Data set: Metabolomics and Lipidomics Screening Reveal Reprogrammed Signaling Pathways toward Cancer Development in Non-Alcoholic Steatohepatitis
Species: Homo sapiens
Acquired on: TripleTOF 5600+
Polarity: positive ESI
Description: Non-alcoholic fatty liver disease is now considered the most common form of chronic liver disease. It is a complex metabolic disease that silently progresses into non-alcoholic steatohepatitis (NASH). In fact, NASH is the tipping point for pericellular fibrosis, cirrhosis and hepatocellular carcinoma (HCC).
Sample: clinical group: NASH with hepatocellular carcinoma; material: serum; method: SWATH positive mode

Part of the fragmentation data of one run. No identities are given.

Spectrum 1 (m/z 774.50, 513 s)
771.813:29 771.460:39 768.468:35 767.805:38 767.472:86 767.139:82 766.806:64 766.468:55 765.462:35 764.462:31 763.449:31 762.456:43 762.138:50 761.810:54 761.470:72 760.461:32 758.401:70 757.366:100 753.460:53 752.960:49 752.453:47 751.451:46

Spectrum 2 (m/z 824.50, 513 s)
824.488:36 819.473:36 817.487:31 816.490:51 812.484:31 811.490:36 810.502:35 809.491:39 808.995:34 808.493:66 807.474:32 805.484:33 804.826:36 804.496:79 804.164:100 803.828:78 800.483:29 799.163:33 798.833:38 798.490:37 794.490:31 793.500:35

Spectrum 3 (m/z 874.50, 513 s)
872.870:46 872.530:96 872.022:68 871.033:44 869.505:60 865.407:50 865.017:51 864.524:84 864.415:100 864.021:70 863.512:61 863.427:73 861.504:49 854.485:45 850.508:61 850.009:50 849.518:50 843.508:53 841.513:69 841.176:84 840.843:68 835.509:43

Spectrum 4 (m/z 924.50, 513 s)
921.560:26 921.441:38 920.570:44 920.066:39 919.561:34 919.059:24 918.549:25 916.539:32 915.898:24 915.559:32 915.233:33 914.890:25 914.557:22 911.524:28 910.550:38 909.476:37 908.455:43 907.458:100 905.553:42 904.544:27 903.533:27 902.504:29

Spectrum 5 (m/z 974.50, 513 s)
972.546:34 971.541:29 965.566:38 962.591:32 961.570:55 961.087:39 960.560:56 960.081:46 959.552:85 958.894:33 958.550:45 957.547:49 956.554:44 955.547:33 954.573:38 953.549:50 952.914:32 952.541:100 951.921:29 951.553:32 951.479:99 951.063:40

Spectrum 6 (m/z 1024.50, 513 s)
1022.594:65 1021.569:72 1021.080:40 1020.606:83 1016.614:41 1015.600:68 1015.078:71 1014.586:71 1014.082:51 1013.589:71 1013.079:57 1012.583:44 1010.598:44 1009.598:46 1007.072:47 1006.082:100 1005.575:83 1005.049:53 1004.589:42 1003.741:45 1003.502:53 1002.582:45

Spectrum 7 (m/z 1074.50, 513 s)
1072.450:12 1071.628:13 1070.595:34 1069.607:16 1069.097:16 1068.620:25 1067.595:16 1061.606:15 1061.397:11 1061.116:12 1060.602:14 1060.397:46 1059.402:77 1058.401:100 1056.608:21 1055.616:39 1055.099:10 1054.624:45 1052.469:29 1051.466:84 1050.458:44 1039.622:12

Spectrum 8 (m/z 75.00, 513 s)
73.062:10 72.996:2 72.081:3 70.993:2 69.044:15 68.048:3 65.037:9 61.033:17 60.079:8 60.048:8 59.050:100 58.063:4 58.026:6 57.056:2 55.052:5 54.002:2 53.038:13 53.002:13

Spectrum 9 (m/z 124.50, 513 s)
122.098:6 121.031:10 120.083:4 119.090:6 118.085:100 117.065:4 115.060:6 114.064:6 108.077:6 106.064:5 91.053:10 84.079:8 84.043:5 73.063:13 72.080:12 70.064:17 69.070:5 65.036:12 59.072:22 59.047:18 58.064:59 55.053:4

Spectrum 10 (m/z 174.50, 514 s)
172.114:25 170.096:21 163.039:26 162.112:100 162.057:28 157.091:27 155.109:19 149.023:42 141.078:18 135.108:16 135.044:40 134.062:29 133.066:16 130.032:43 120.080:22 93.066:23 91.054:19 88.021:39 77.038:19 70.065:23 67.053:20 55.054:16

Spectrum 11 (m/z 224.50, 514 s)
221.068:24 220.184:38 219.175:17 214.094:20 211.147:33 210.115:19 209.097:16 206.162:27 205.160:78 188.072:33 177.055:19 175.147:16 168.084:17 165.055:34 161.063:27 159.068:36 149.024:100 145.100:19 115.052:18 93.071:22 91.056:22 77.039:25

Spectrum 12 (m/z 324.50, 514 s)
321.125:3 316.181:12 315.140:7 314.161:7 313.153:41 312.227:4 303.156:3 301.144:9 296.687:4 296.182:9 273.121:5 269.093:3 267.141:5 241.094:3 221.136:3 177.112:8 166.086:11 155.068:3 133.084:20 121.083:12 120.080:100 89.058:16

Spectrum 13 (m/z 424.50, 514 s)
419.215:40 418.196:69 416.262:37 415.263:100 413.241:64 409.179:58 407.173:51 406.261:38 405.168:39 399.256:31 395.227:42 391.212:38 386.170:39 295.104:45 287.141:29 273.126:39 239.145:32 235.110:33 195.126:37 177.112:31 133.087:87 89.060:55

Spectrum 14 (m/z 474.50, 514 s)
468.289:35 465.779:37 461.798:42 461.297:100 460.283:41 459.286:61 457.265:58 455.250:47 453.208:43 452.286:39 451.189:31 446.121:33 445.121:98 443.285:30 435.253:56 429.091:65 342.013:36 341.021:79 177.113:44 147.065:37 133.086:79 89.060:58

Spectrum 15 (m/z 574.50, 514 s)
572.862:14 572.361:25 571.348:9 570.334:13 569.317:37 567.360:6 566.361:13 565.363:32 565.273:5 564.359:100 563.359:5 562.345:6 561.328:6 560.319:11 555.287:7 548.328:12 547.330:51 543.299:12 221.134:5 177.112:13 133.086:20 89.060:9

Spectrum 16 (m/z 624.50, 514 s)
622.368:7 615.346:7 614.344:20 613.339:63 611.388:4 611.179:4 610.388:16 610.184:6 609.387:55 608.382:100 605.353:7 604.353:14 593.361:7 592.361:25 591.355:65 588.331:4 587.326:12 355.069:4 221.138:5 177.112:17 133.086:27 89.060:11

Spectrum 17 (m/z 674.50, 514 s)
672.313:4 671.312:18 670.315:31 669.310:100 662.395:4 658.898:4 658.381:5 657.362:6 656.402:5 656.070:5 655.766:8 655.405:5 655.283:9 654.342:15 653.336:30 652.408:14 650.737:5 650.393:11 489.233:4 177.113:6 155.071:5 133.086:10

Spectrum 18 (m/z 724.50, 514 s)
721.424:2 720.418:2 719.417:2 717.332:2 716.343:7 715.338:20 715.102:1 714.341:35 713.335:100 712.432:2 711.094:2 710.438:2 709.424:2 708.406:2 707.415:3 706.384:3 705.412:3 704.433:1 702.420:2 701.412:2 700.418:2 697.428:2

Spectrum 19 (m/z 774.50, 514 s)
771.465:49 770.459:29 768.467:30 767.467:93 767.132:95 766.799:84 766.464:57 765.459:27 762.464:43 762.136:35 761.798:81 761.466:87 760.458:30 758.436:30 757.366:100 754.433:34 753.451:43 752.965:36 752.130:27 751.953:31 751.449:37 738.962:33

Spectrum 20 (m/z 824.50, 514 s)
824.488:43 818.475:32 817.492:31 816.486:63 811.490:45 810.484:46 809.495:34 808.997:34 808.495:70 807.981:33 807.483:51 806.475:38 805.481:37 804.827:45 804.487:92 804.157:94 803.825:100 803.482:43 798.822:32 798.489:48 798.159:33 794.498:32

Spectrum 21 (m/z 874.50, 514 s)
872.536:63 872.029:32 871.520:44 870.518:35 869.515:35 865.425:37 865.028:45 864.517:50 864.410:100 864.021:60 863.514:36 863.430:63 861.500:49 860.511:30 857.516:35 856.514:31 855.502:42 853.511:30 850.523:31 841.515:36 841.178:52 840.841:48

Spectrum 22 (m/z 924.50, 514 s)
921.548:34 921.439:31 920.557:41 920.477:29 920.057:45 919.555:64 918.543:45 917.520:34 916.535:37 915.549:64 915.222:36 914.879:39 914.551:32 913.530:40 909.527:39 908.454:69 907.448:100 906.523:41 905.527:53 904.526:49 903.512:31 901.517:30

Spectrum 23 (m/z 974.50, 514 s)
972.575:17 971.565:17 969.551:21 966.563:27 966.332:25 965.550:21 965.060:18 962.567:17 961.568:21 960.560:24 960.068:18 959.543:43 959.037:19 958.543:35 958.033:18 957.540:21 953.505:40 952.488:39 951.906:20 951.472:100 950.563:19 946.571:15

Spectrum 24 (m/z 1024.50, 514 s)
1022.620:44 1022.067:50 1021.571:70 1018.605:47 1016.614:51 1015.564:56 1015.076:54 1014.578:81 1014.068:65 1013.556:81 1013.060:94 1012.590:52 1012.099:46 1010.601:47 1008.596:47 1006.578:81 1006.078:100 1005.578:83 1005.078:69 1004.259:51 1003.248:54 1000.576:46

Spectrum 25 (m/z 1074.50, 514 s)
1072.623:14 1071.560:21 1070.604:36 1070.110:13 1069.603:17 1069.115:12 1068.610:28 1062.606:14 1061.602:11 1061.399:10 1061.114:12 1060.394:49 1059.396:84 1058.402:100 1056.639:21 1055.624:25 1054.614:48 1054.485:10 1052.472:29 1051.467:69 1050.459:35 1039.154:10

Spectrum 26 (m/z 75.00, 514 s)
73.072:1 72.080:6 72.043:1 70.064:5 69.045:19 61.036:27 60.078:5 60.043:1 59.049:100 58.995:6 58.028:3 56.050:10 55.050:3 52.999:7 51.021:3 50.014:1

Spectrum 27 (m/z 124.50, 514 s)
122.093:8 121.031:8 120.049:5 119.089:6 118.087:100 115.056:6 114.069:4 109.008:5 108.079:6 106.073:4 93.060:5 91.054:8 84.080:8 79.054:7 77.037:6 73.066:12 72.081:13 70.065:12 65.039:10 59.073:22 59.049:13 58.066:70

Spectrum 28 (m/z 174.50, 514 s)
172.107:18 170.097:22 163.115:27 163.048:38 162.110:100 162.054:82 157.084:18 149.020:49 143.085:19 136.075:19 135.099:21 135.044:47 134.059:60 133.067:21 130.031:53 120.079:21 105.069:23 91.052:16 88.021:44 79.054:23 77.038:22 70.066:21

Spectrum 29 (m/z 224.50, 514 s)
222.113:17 220.184:35 217.104:30 211.145:31 209.144:24 205.156:77 204.150:15 202.093:21 188.074:24 177.057:18 165.055:27 161.065:14 159.065:34 149.024:100 146.060:15 144.082:17 129.069:23 120.082:15 93.068:21 91.054:21 77.038:17 69.071:16

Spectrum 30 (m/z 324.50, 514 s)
318.195:6 317.150:5 316.181:8 315.155:4 314.160:8 313.151:27 309.139:4 304.698:4 301.133:8 296.183:6 273.123:4 265.162:4 255.106:4 241.130:3 197.931:4 177.110:13 166.084:7 133.084:22 131.070:4 121.082:16 120.078:100 89.058:25

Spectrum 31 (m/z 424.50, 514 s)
420.215:26 419.208:55 419.138:30 418.200:100 415.261:66 413.741:27 413.244:64 411.213:30 409.185:69 407.172:40 406.271:31 405.164:34 401.230:27 399.252:31 327.203:28 295.107:29 287.142:43 273.125:30 177.113:31 149.024:27 133.086:75 89.060:39

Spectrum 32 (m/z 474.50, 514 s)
466.280:30 465.777:42 461.791:31 461.291:76 459.280:44 457.760:40 457.261:66 453.204:51 452.283:31 451.204:31 446.124:28 445.119:90 435.249:62 431.085:34 429.085:65 343.012:29 342.017:32 341.017:89 221.084:27 177.110:34 133.085:100 89.060:56

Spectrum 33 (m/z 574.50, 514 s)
572.862:19 572.361:22 571.346:8 570.323:15 569.309:29 566.365:10 565.362:38 564.355:100 563.354:9 563.017:5 562.344:11 561.333:9 560.321:14 555.293:5 553.241:5 551.212:5 548.326:19 547.329:43 543.301:11 177.110:12 133.085:18 89.058:8

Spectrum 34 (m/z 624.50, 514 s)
622.361:4 615.341:5 614.342:19 613.339:61 611.386:5 610.388:15 610.172:6 609.386:50 608.381:100 605.353:6 604.350:12 593.360:7 592.359:23 591.355:64 587.322:12 355.068:5 309.186:4 265.161:4 221.136:6 177.111:17 133.084:29 89.058:11

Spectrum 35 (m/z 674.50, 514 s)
671.311:18 670.315:34 669.309:100 659.363:6 658.368:12 657.364:26 655.405:6 655.284:7 654.403:9 654.337:8 653.396:43 652.410:70 651.387:5 650.390:8 636.389:10 635.387:25 587.326:4 177.112:13 175.099:5 155.070:5 133.085:21 89.060:7

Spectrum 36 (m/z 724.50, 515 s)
722.415:2 721.419:2 720.421:3 719.412:2 717.353:2 716.331:7 715.334:19 714.751:2 714.339:36 713.334:100 712.425:2 711.436:2 710.438:3 707.411:2 706.382:4 705.407:4 704.437:2 703.418:2 701.416:2 700.411:2 697.429:2 690.428:2

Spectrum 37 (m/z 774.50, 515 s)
772.469:31 771.464:42 769.436:26 768.463:29 767.801:38 767.464:80 767.134:79 766.797:67 766.474:38 764.450:24 762.464:33 762.134:52 761.804:56 761.462:76 760.796:29 759.372:37 758.380:58 757.355:100 753.452:40 752.960:27 752.447:40 751.943:27

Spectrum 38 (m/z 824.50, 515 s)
818.474:27 817.465:33 816.476:53 812.471:39 811.483:42 810.484:39 809.475:52 808.995:44 808.486:62 808.167:26 807.488:35 806.477:46 805.477:27 805.145:31 804.821:39 804.486:90 804.156:100 803.824:84 803.492:40 801.386:42 798.488:26 794.488:26

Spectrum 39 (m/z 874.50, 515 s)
874.502:38 872.873:54 872.524:91 872.022:44 871.524:52 869.500:62 868.493:46 866.508:38 865.417:55 864.524:65 864.411:100 864.032:63 863.510:52 863.430:46 862.497:52 856.497:48 855.507:48 854.498:52 853.501:39 850.518:59 841.512:47 841.187:43

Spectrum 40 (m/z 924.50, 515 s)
922.543:35 921.443:39 920.555:33 920.475:29 920.063:47 919.560:45 916.542:30 915.896:33 915.539:53 915.223:57 914.878:28 914.548:32 913.538:29 910.513:40 909.547:39 908.454:51 907.446:100 906.547:33 905.544:44 904.543:35 903.515:29 901.522:28

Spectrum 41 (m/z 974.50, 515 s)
972.081:21 966.356:17 964.557:17 962.576:17 961.091:18 960.565:25 959.546:38 959.037:15 958.548:39 957.543:36 955.552:17 954.574:16 953.492:41 952.904:20 952.563:27 952.489:31 952.242:27 951.906:17 951.483:100 951.236:20 951.047:16 946.570:16

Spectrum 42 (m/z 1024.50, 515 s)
1021.587:67 1017.131:74 1016.613:79 1015.606:64 1014.586:97 1014.085:66 1013.566:93 1013.068:90 1012.582:67 1007.577:71 1006.591:67 1006.078:74 1005.572:77 1005.074:88 1003.598:81 1002.587:65 1001.595:65 990.107:67 989.609:66 984.095:71 983.596:100 975.610:68

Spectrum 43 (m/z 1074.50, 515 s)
1072.612:14 1072.494:12 1071.582:31 1070.593:30 1069.606:12 1069.109:16 1068.613:22 1063.104:12 1061.608:16 1061.398:14 1061.114:17 1060.581:14 1060.392:35 1059.396:94 1058.413:100 1057.619:14 1056.622:25 1055.614:30 1054.621:65 1052.480:28 1051.470:84 1050.465:46

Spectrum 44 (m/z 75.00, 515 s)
73.072:7 73.001:2 72.083:2 71.053:4 70.066:13 69.044:36 65.041:2 61.040:13 60.082:9 60.054:13 59.055:100 58.995:4 58.064:3 56.050:5 55.056:2 53.041:8 53.003:19 51.023:7

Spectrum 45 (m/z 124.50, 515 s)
122.095:5 121.028:11 120.080:6 119.092:10 118.087:100 114.090:6 93.072:5 91.055:7 84.082:8 81.069:4 79.057:5 77.039:5 73.067:9 72.082:10 70.068:9 69.072:4 66.041:4 65.039:10 59.073:22 59.050:13 58.066:69 55.054:6

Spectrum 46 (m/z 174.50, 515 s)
171.149:24 171.101:23 170.105:26 163.044:48 162.114:93 162.056:100 161.101:29 157.091:28 155.105:25 149.026:47 135.045:41 134.061:68 130.034:53 121.030:19 120.083:30 106.065:27 105.071:19 93.066:22 91.053:22 88.021:33 79.054:29 77.039:26

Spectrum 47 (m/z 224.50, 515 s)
222.115:45 220.184:74 217.106:34 214.088:26 212.159:25 212.093:21 211.140:32 209.152:27 206.167:21 205.158:94 203.052:28 177.125:20 177.059:45 165.053:45 159.065:38 149.023:100 145.102:23 129.069:31 120.082:42 119.085:22 111.118:24 91.053:26

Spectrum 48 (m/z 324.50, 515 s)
318.698:9 318.196:31 316.176:7 315.143:6 314.160:8 313.155:33 301.135:6 296.180:4 273.125:4 263.162:6 221.134:8 199.124:5 177.112:20 166.086:9 155.100:5 133.085:39 131.074:4 121.084:11 120.080:100 89.058:39 87.042:5 73.027:7

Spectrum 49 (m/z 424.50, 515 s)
421.190:30 419.229:35 419.134:34 418.204:94 416.262:44 415.254:78 413.245:91 410.140:42 405.167:31 401.194:31 399.246:33 395.229:35 391.218:41 379.232:31 373.143:35 283.175:35 273.125:30 221.087:33 177.113:47 133.086:100 112.896:36 89.061:69

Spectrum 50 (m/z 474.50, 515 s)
466.273:28 465.779:43 461.293:62 460.289:35 459.284:56 457.259:69 455.237:28 453.205:37 452.286:32 446.122:34 445.116:71 443.273:28 435.252:46 430.087:29 429.089:58 369.113:32 341.016:100 221.082:33 177.111:33 147.065:32 133.086:81 89.061:50

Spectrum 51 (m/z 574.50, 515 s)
572.862:17 572.362:32 571.355:13 571.250:7 570.328:13 569.307:26 567.361:7 566.365:16 565.363:37 564.359:100 563.859:6 563.348:7 562.687:8 562.346:13 561.330:7 560.331:17 548.330:15 547.332:47 543.300:15 177.108:12 133.084:19 89.060:10

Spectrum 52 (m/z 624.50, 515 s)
622.368:7 615.344:5 614.344:16 613.709:5 613.340:49 611.391:5 610.386:19 610.182:7 609.386:53 608.381:100 605.350:8 604.354:15 593.362:7 592.362:42 591.356:72 587.323:12 355.069:4 309.187:4 221.137:7 177.111:17 133.085:27 89.058:10

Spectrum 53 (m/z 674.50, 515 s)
671.306:12 670.314:21 669.306:62 660.380:5 659.372:9 658.369:18 657.365:52 656.394:6 655.756:8 655.406:6 655.278:7 654.412:23 653.411:58 652.406:100 650.394:7 637.388:6 636.389:19 635.382:52 221.136:5 177.112:14 133.085:21 89.060:8

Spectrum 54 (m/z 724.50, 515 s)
722.413:2 721.426:3 720.421:3 719.421:2 717.346:2 716.336:6 715.335:19 715.104:2 714.339:33 713.333:100 712.424:2 711.444:2 710.767:2 710.434:3 708.409:2 707.406:2 706.393:3 705.413:3 704.417:2 702.419:2 701.424:2 697.414:2

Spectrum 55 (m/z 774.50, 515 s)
771.466:41 770.443:31 769.460:32 767.802:36 767.469:65 767.133:100 766.801:68 766.462:34 766.129:29 765.452:37 763.442:41 762.458:53 762.132:48 761.799:73 761.460:71 761.129:29 758.366:49 757.357:95 753.445:37 752.956:35 752.446:58 751.433:53

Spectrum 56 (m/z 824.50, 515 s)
821.493:32 817.472:51 816.480:57 815.488:33 812.473:43 811.474:38 809.487:44 808.996:39 808.486:76 807.484:45 806.468:40 805.445:46 804.821:67 804.485:89 804.153:100 803.824:74 803.482:31 802.380:36 801.385:74 798.826:32 798.487:39 794.489:35

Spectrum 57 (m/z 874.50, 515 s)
872.873:39 872.531:80 872.026:45 870.519:43 869.512:46 865.422:41 865.025:34 864.527:58 864.411:89 864.026:53 863.473:100 862.495:51 861.505:31 855.522:51 854.507:39 853.509:39 850.516:53 850.029:38 849.514:35 841.516:40 841.185:58 840.846:44

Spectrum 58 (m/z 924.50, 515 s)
922.561:35 921.533:71 920.561:62 920.068:67 919.566:96 918.549:39 916.541:47 915.898:42 915.561:83 915.231:71 914.893:87 914.551:45 914.230:54 910.541:58 909.552:48 909.219:37 907.450:100 906.543:56 906.060:37 905.545:65 904.545:60 903.541:42

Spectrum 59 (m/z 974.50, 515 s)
972.572:27 964.530:32 962.585:29 961.571:42 961.083:32 960.567:53 959.536:42 958.541:39 958.037:34 957.547:39 955.563:29 954.088:25 953.498:47 952.916:25 952.572:26 952.482:57 952.249:44 951.905:28 951.487:100 951.243:25 950.567:28 946.575:25

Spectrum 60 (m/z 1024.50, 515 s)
1022.536:73 1021.567:73 1021.079:73 1020.570:72 1017.941:58 1017.570:92 1016.575:77 1014.074:76 1013.568:89 1013.079:69 1010.593:85 1010.110:57 1009.220:67 1007.577:95 1006.571:89 1006.087:58 1005.574:100 1005.084:84 1003.988:57 1003.516:67 1002.573:89 989.604:57
